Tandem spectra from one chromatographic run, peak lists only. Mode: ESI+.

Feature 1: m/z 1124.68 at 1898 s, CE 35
- main peaks (>10%): 1065.66, 1066.64, 1105.62, 1106.64
- other peaks (<10%): 863.60, 864.57, 994.61, 995.71, 1037.71, 1038.75, 1067.65, 1095.59, 1096.69

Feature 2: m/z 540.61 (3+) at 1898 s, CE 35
- main peaks (>10%): 209.01, 211.23, 327.45, 371.01, 375.35, 393.33, 428.01, 447.28, 475.70, 482.74, 484.25, 501.34, 505.12, 506.63, 509.63, 511.87, 522.32, 524.04

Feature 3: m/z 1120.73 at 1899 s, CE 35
- main peaks (>10%): 507.40, 586.40, 666.04, 808.03, 878.05, 879.33, 890.36, 932.60, 966.69, 973.98, 989.86, 1007.60, 1010.50, 1046.51, 1054.31, 1062.86, 1092.75, 1093.76

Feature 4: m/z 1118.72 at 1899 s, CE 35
- main peaks (>10%): 406.46, 535.57, 766.80, 768.24, 888.28, 938.55, 962.74, 988.06, 1100.96
- other peaks (<10%): 615.42, 1045.11

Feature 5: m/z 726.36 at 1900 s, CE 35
- main peaks (>10%): 311.44, 345.18, 399.05, 447.24, 469.25, 530.72, 563.83, 591.99, 597.29, 609.29, 616.23, 625.47, 626.48, 627.48, 696.34, 707.54, 708.35, 709.43

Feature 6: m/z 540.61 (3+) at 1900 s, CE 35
- main peaks (>10%): 348.94, 515.33, 522.25, 523.50
- other peaks (<10%): 162.95, 215.51, 223.30, 232.27, 295.25, 299.76, 312.23, 375.15, 398.92, 413.41, 490.36, 494.21, 526.19, 702.48

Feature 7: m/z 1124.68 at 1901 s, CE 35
- main peaks (>10%): 1065.72, 1066.63, 1105.70, 1106.68
- other peaks (<10%): 863.55, 994.60, 995.68, 1037.65, 1038.63, 1095.66, 1096.81

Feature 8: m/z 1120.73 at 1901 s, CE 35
- main peaks (>10%): 523.03, 620.18, 651.95, 724.41, 778.92, 781.27, 785.34, 822.61, 878.33, 890.18, 970.15, 989.85, 994.62, 995.97, 1007.74, 1015.99, 1062.68, 1093.60

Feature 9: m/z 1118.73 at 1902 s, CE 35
- main peaks (>10%): 743.15, 791.05, 794.60, 818.46, 910.32, 924.15, 956.28, 1077.13, 1086.76
- other peaks (<10%): 609.65, 733.85

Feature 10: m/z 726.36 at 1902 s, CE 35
- main peaks (>10%): 333.17, 405.37, 516.47, 538.06, 595.36, 597.01, 608.40, 609.39, 627.25, 628.26, 642.64, 661.87, 679.35, 685.39, 692.36, 693.69, 707.07, 708.62

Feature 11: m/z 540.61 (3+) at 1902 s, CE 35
- main peaks (>10%): 375.28, 453.27, 496.96, 522.41, 523.33
- other peaks (<10%): 239.20, 305.03, 315.01, 365.44, 438.97, 490.30, 495.19, 496.28, 499.13, 500.37, 736.66, 762.35, 871.33

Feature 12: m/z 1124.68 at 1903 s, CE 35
- main peaks (>10%): 1065.74, 1066.63, 1105.70, 1106.68
- other peaks (<10%): 863.62, 898.62, 994.65, 995.65, 1037.69, 1038.67, 1095.63, 1096.76

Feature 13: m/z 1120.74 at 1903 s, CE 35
- main peaks (>10%): 765.28, 812.17, 878.28, 879.60, 946.66, 948.46, 977.42, 990.04, 1062.54, 1093.69
- other peaks (<10%): 615.34, 779.22, 781.53, 795.91, 836.35, 867.64, 890.14, 932.48

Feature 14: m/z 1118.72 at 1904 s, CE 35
- main peaks (>10%): 441.46, 501.91, 666.51, 673.43, 876.50, 1008.74, 1054.19, 1062.60, 1072.14

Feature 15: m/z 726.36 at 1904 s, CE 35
- main peaks (>10%): 403.99, 455.41, 546.13, 551.50, 608.26, 609.29, 613.24, 627.51, 650.40, 681.61, 689.26, 707.50, 708.47
- other peaks (<10%): 409.00, 415.20, 449.43, 641.30, 671.49

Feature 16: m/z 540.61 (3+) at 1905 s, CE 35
- main peaks (>10%): 375.12, 491.22, 509.85, 522.29
- other peaks (<10%): 267.20, 271.25, 301.18, 352.16, 358.52, 379.38, 471.74, 497.46, 506.48, 521.68, 523.20, 553.47, 681.17, 718.71

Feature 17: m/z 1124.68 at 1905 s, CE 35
- main peaks (>10%): 1065.64, 1066.64, 1105.65, 1106.67
- other peaks (<10%): 863.51, 864.52, 994.54, 995.67, 1037.68, 1038.67, 1095.57, 1096.63

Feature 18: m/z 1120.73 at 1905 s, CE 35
- main peaks (>10%): 559.68, 666.13, 690.55, 774.86, 782.37, 784.33, 796.27, 804.14, 877.57, 878.22, 879.06, 990.29, 1007.72, 1010.52, 1034.40, 1093.12, 1093.73, 1102.53

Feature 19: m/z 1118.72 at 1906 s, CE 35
- main peaks (>10%): 391.42, 486.30, 576.31, 697.65, 818.68, 830.45, 906.68, 955.29, 1059.65, 1092.19

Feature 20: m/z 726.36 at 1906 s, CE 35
- main peaks (>10%): 239.40, 335.35, 431.30, 515.38, 551.19, 607.20, 608.09, 609.22, 613.15, 620.13, 627.82, 628.55, 646.53, 663.55, 668.43, 689.22, 707.29, 708.70

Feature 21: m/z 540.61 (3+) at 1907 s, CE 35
- main peaks (>10%): 522.24
- other peaks (<10%): 179.47, 202.29, 264.98, 327.36, 328.31, 375.12, 378.29, 396.63, 418.93, 421.31, 461.77, 464.23, 490.37, 511.17, 512.39, 513.02, 784.53

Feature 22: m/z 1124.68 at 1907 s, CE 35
- main peaks (>10%): 1065.66, 1066.62, 1105.71, 1106.67
- other peaks (<10%): 863.52, 994.61, 995.63, 1037.62, 1038.62, 1095.70, 1096.76

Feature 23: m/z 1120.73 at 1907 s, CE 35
- main peaks (>10%): 651.44, 738.24, 750.50, 765.70, 768.61, 890.14, 948.43, 964.60, 970.15, 990.00, 994.64, 995.52, 1062.79, 1093.62
- other peaks (<10%): 560.28, 778.18, 784.36, 1010.99

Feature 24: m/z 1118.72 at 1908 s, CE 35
- main peaks (>10%): 666.23, 731.66, 794.23, 938.73, 1005.47, 1100.42

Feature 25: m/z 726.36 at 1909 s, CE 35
- main peaks (>10%): 254.12, 397.72, 415.40, 418.29, 449.10, 468.77, 481.03, 542.48, 546.34, 608.24, 609.39, 613.47, 626.95, 627.61, 628.63, 694.25, 707.29, 708.17

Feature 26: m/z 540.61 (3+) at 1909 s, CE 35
- main peaks (>10%): 283.81, 322.39, 327.01, 332.61, 333.34, 334.30, 361.03, 375.25, 486.19, 497.88, 512.32, 522.38, 527.57, 583.07, 736.33
- other peaks (<10%): 263.04, 409.60, 531.23

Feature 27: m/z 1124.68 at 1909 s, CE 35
- main peaks (>10%): 1065.71, 1066.64, 1105.60, 1106.67
- other peaks (<10%): 863.59, 994.62, 995.63, 1037.66, 1038.73, 1095.66, 1096.75

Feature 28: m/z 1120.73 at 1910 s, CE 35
- main peaks (>10%): 583.39, 651.69, 654.89, 765.30, 778.13, 810.84, 862.96, 877.88, 879.70, 922.52, 966.48, 989.98, 991.57, 1007.61, 1010.46, 1062.53, 1077.65, 1093.65

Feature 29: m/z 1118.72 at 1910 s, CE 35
- main peaks (>10%): 514.33, 693.26, 771.84, 784.66, 809.42, 858.28, 1031.11, 1032.42, 1100.60

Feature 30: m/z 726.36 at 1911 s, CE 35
- main peaks (>10%): 347.46, 358.21, 422.33, 432.36, 488.39, 497.17, 514.20, 563.47, 581.46, 607.11, 608.52, 609.39, 613.44, 614.11, 627.44, 690.64, 707.76, 709.12

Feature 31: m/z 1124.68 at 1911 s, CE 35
- main peaks (>10%): 1065.66, 1066.64, 1105.64, 1106.64
- other peaks (<10%): 994.61, 995.61, 1037.77, 1038.73, 1095.61, 1096.71

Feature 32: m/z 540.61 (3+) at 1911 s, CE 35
- main peaks (>10%): 254.49, 280.11, 302.20, 306.28, 318.06, 347.02, 349.31, 378.19, 396.11, 431.26, 459.96, 482.80, 490.31, 505.55, 522.33, 671.45, 682.08, 736.39

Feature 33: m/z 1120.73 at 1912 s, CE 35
- main peaks (>10%): 594.33, 678.43, 765.47, 777.98, 900.30, 958.18, 988.92, 990.10, 994.52, 1007.65, 1036.70, 1062.77, 1093.26
- other peaks (<10%): 428.86, 673.49, 847.66, 878.54, 932.48

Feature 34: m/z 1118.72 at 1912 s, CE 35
- main peaks (>10%): 502.21, 835.54, 877.34, 956.58, 1056.04, 1058.23

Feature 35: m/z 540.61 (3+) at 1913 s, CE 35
- main peaks (>10%): 297.32, 309.44, 310.09, 360.28, 374.96, 378.22, 379.24, 398.78, 408.31, 442.28, 466.65, 497.28, 498.54, 513.91, 522.28, 523.23, 735.86, 759.59

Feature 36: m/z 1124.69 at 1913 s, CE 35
- main peaks (>10%): 1065.64, 1066.65, 1105.70, 1106.69
- other peaks (<10%): 994.59, 995.61, 1037.68, 1038.71, 1095.68, 1096.63

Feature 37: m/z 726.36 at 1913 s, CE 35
- main peaks (>10%): 491.22, 514.63, 540.51, 608.50, 609.35, 613.52, 614.60, 627.31, 628.30, 638.95, 657.46, 660.64, 707.29, 708.42
- other peaks (<10%): 435.96, 527.24, 595.00, 709.37

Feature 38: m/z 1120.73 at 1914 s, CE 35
- main peaks (>10%): 647.18, 758.09, 778.09, 784.59, 801.86, 808.78, 810.77, 863.68, 932.24, 964.66, 973.50, 990.18, 1010.47, 1025.87, 1030.11, 1077.88, 1084.38, 1093.68

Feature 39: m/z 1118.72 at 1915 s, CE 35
- main peaks (>10%): 465.21, 661.43, 711.38, 722.68, 855.72, 1060.73, 1063.60, 1064.46, 1083.20
- other peaks (<10%): 583.70

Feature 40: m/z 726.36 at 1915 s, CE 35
- main peaks (>10%): 329.08, 427.42, 432.17, 463.74, 487.97, 523.66, 546.25, 608.45, 609.36, 614.58, 627.38, 628.28, 664.47, 707.20, 711.43
- other peaks (<10%): 636.30, 652.43, 685.51

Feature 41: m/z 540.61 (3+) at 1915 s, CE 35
- main peaks (>10%): 315.29, 327.25, 350.33, 359.05, 371.59, 401.93, 408.30, 450.14, 451.24, 490.43, 493.15, 497.89, 507.40, 509.44, 513.30, 522.40, 736.54, 809.62

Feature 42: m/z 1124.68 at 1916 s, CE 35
- main peaks (>10%): 1065.66, 1066.63, 1105.66, 1106.64
- other peaks (<10%): 863.55, 864.50, 994.62, 995.65, 1037.68, 1038.71, 1095.53, 1096.69

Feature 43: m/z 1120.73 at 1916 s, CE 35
- main peaks (>10%): 604.51, 665.98, 778.31, 798.63, 876.48, 879.66, 890.13, 944.38, 964.72, 970.14, 990.06, 994.56, 1007.79, 1035.47, 1074.92, 1084.55, 1093.71, 1102.27

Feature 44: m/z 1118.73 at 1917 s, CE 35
- main peaks (>10%): 366.24, 838.65, 989.24, 1074.77, 1091.53, 1096.60

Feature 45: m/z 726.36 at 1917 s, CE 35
- main peaks (>10%): 349.20, 379.44, 428.14, 564.32, 570.67, 574.93, 577.55, 592.46, 608.74, 609.40, 613.08, 614.46, 627.35, 628.88, 653.65, 665.73, 702.86, 707.24

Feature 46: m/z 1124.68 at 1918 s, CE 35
- main peaks (>10%): 1065.67, 1066.64, 1105.70, 1106.67
- other peaks (<10%): 994.59, 995.72, 1037.66, 1038.65, 1095.64, 1096.72

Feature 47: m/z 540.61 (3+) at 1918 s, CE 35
- main peaks (>10%): 213.16, 271.13, 311.48, 342.02, 449.45, 462.35, 465.32, 469.32, 500.22, 522.15, 522.97, 524.22, 540.71, 582.33
- other peaks (<10%): 317.33

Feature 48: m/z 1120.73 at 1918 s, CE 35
- main peaks (>10%): 619.58, 651.30, 738.08, 763.28, 765.76, 778.97, 878.03, 879.79, 890.08, 940.44, 964.72, 973.22, 986.19, 989.93, 1007.48, 1010.54, 1093.71, 1102.07

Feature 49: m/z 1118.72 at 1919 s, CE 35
- main peaks (>10%): 649.51, 668.52, 682.35, 759.32, 794.46, 822.61, 930.54, 956.59, 1029.31, 1072.48, 1091.55, 1098.43, 1100.38, 1102.49

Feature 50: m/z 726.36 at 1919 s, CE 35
- main peaks (>10%): 347.99, 371.53, 445.08, 449.21, 486.20, 500.79, 509.36, 549.79, 563.32, 608.82, 609.48, 613.61, 627.48, 628.30, 680.08, 707.29, 708.51, 719.52

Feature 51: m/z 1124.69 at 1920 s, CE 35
- main peaks (>10%): 1065.72, 1066.64, 1105.64, 1106.64
- other peaks (<10%): 994.51, 995.60, 1037.69, 1038.72, 1096.68

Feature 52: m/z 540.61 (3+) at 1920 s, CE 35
- main peaks (>10%): 491.53, 736.62
- other peaks (<10%): 261.31, 281.28, 456.46, 482.17, 498.30, 509.91, 519.88, 522.41, 523.41, 622.34, 626.60, 665.75, 680.18, 729.85, 737.32, 745.93

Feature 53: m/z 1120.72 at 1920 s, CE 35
- main peaks (>10%): 569.37, 609.02, 651.55, 654.34, 743.17, 760.69, 765.46, 879.75, 889.93, 936.86, 971.03, 974.99, 1007.48, 1010.95, 1016.99, 1077.77, 1086.32, 1102.75

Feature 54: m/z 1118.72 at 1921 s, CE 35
- main peaks (>10%): 486.38, 682.65, 892.52, 956.55
- other peaks (<10%): 666.88, 850.40

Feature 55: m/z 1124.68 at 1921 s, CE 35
- main peaks (>10%): 1065.62, 1066.63, 1105.67, 1106.67
- other peaks (<10%): 864.58, 994.58, 995.59, 1038.71, 1095.64, 1096.68

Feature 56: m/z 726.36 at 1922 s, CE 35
- main peaks (>10%): 443.26, 479.14, 487.38, 506.10, 543.24, 564.53, 609.26, 613.58, 627.35, 628.52, 644.96, 656.22, 662.27, 667.39, 677.11, 680.07, 683.28, 708.64

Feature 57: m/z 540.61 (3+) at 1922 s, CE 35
- main peaks (>10%): 281.40, 283.04, 310.28, 325.33, 327.13, 357.03, 394.51, 433.40, 441.28, 450.38, 463.38, 486.20, 516.72, 522.44, 523.64, 736.28, 745.81, 1065.52

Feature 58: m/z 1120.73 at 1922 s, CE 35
- main peaks (>10%): 438.12, 492.05, 588.19, 674.72, 738.38, 766.03, 835.36, 877.79, 878.83, 879.64, 883.49, 911.60, 964.72, 990.01, 1007.68, 1063.01, 1093.80, 1103.24

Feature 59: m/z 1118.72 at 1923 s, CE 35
- main peaks (>10%): 883.50, 956.72, 971.35, 1006.23, 1043.46, 1100.41, 1101.11

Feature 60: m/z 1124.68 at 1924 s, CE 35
- main peaks (>10%): 1065.65, 1066.63, 1105.58, 1106.63
- other peaks (<10%): 864.51, 994.65, 995.64, 1038.69, 1096.76

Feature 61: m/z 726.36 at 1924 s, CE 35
- main peaks (>10%): 275.31, 299.31, 321.39, 425.31, 439.10, 564.41, 569.28, 595.74, 608.46, 609.37, 613.33, 628.68, 653.07, 670.16, 674.23, 685.40, 702.38, 708.12

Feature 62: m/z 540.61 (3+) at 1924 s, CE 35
- main peaks (>10%): 193.35, 303.33, 304.82, 322.34, 469.40, 475.12, 476.33, 484.32, 496.93, 504.34, 509.64, 522.04, 523.14, 527.37, 736.55, 1222.68
- other peaks (<10%): 206.36, 227.22

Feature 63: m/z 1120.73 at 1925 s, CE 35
- main peaks (>10%): 556.03, 651.76, 678.00, 724.22, 765.50, 826.84, 877.95, 879.65, 965.00, 976.46, 982.96, 990.13, 1007.49, 1015.55, 1036.58, 1077.48, 1086.17, 1093.79

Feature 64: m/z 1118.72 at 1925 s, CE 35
- main peaks (>10%): 779.39, 794.40, 795.45, 838.33, 858.08, 956.77

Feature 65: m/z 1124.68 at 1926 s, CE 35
- main peaks (>10%): 1065.67, 1066.64, 1105.71, 1106.66
- other peaks (<10%): 898.51, 994.60, 995.57, 1037.72, 1038.72, 1095.76, 1096.69

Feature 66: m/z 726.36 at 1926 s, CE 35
- main peaks (>10%): 399.31, 464.80, 474.38, 529.22, 561.19, 564.02, 596.77, 600.37, 601.46, 607.23, 608.36, 609.37, 610.43, 613.52, 627.56, 682.23, 707.26, 708.44

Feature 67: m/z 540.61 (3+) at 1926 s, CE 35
- main peaks (>10%): 232.54, 254.67, 307.93, 322.57, 368.19, 405.00, 450.07, 483.14, 485.17, 490.41, 491.20, 494.02, 499.47, 512.84, 522.18, 523.16, 524.07, 736.35

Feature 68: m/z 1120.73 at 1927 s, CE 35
- main peaks (>10%): 655.45, 765.59, 789.97, 797.57, 801.60, 811.05, 878.17, 890.21, 912.71, 948.62, 970.09, 990.22, 1004.33, 1007.35, 1008.06, 1010.47, 1077.54, 1093.41

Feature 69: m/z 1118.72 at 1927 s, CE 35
- main peaks (>10%): 393.17, 446.88, 648.66, 667.24, 673.63, 713.55, 791.84, 793.06, 794.53, 818.63, 840.57, 920.63, 955.28, 956.36, 1008.89, 1100.66
- other peaks (<10%): 775.06, 1082.73

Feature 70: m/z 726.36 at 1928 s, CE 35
- main peaks (>10%): 283.14, 333.07, 393.24, 445.21, 470.00, 557.38, 578.13, 593.70, 608.27, 609.23, 613.21, 613.82, 627.28, 628.42, 636.40, 685.40, 693.46, 707.47

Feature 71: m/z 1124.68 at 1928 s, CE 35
- main peaks (>10%): 1065.70, 1066.65, 1105.64, 1106.70
- other peaks (<10%): 864.62, 898.60, 994.56, 995.68, 1037.65, 1038.66, 1095.70, 1096.67

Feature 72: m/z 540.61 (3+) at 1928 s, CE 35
- main peaks (>10%): 287.18, 291.15, 443.44, 449.96, 472.12, 517.38, 522.26, 523.33, 530.69
- other peaks (<10%): 252.17, 355.31, 363.25, 375.01, 379.52, 411.45, 464.51, 480.44, 727.83

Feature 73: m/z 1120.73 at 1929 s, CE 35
- main peaks (>10%): 562.55, 655.23, 734.17, 781.70, 796.16, 811.02, 873.67, 877.76, 879.49, 883.59, 912.53, 964.69, 989.74, 994.52, 1007.50, 1010.31, 1093.62, 1103.59

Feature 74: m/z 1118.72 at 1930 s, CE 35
- main peaks (>10%): 792.42, 793.24, 794.33, 818.69, 956.25
- other peaks (<10%): 683.14, 713.51, 765.39, 872.80, 902.73, 920.00, 920.71, 938.29, 938.95, 954.25, 957.02, 1064.66, 1082.39

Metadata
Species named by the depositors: Brassica oleracea var. capitata
Acquired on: LTQ-FT (Thermo Fisher Scientific)
Sample: organism: Brassica oleracea var. capitata; cultivar: YR Seisyun; treatment: 0t compost
Title: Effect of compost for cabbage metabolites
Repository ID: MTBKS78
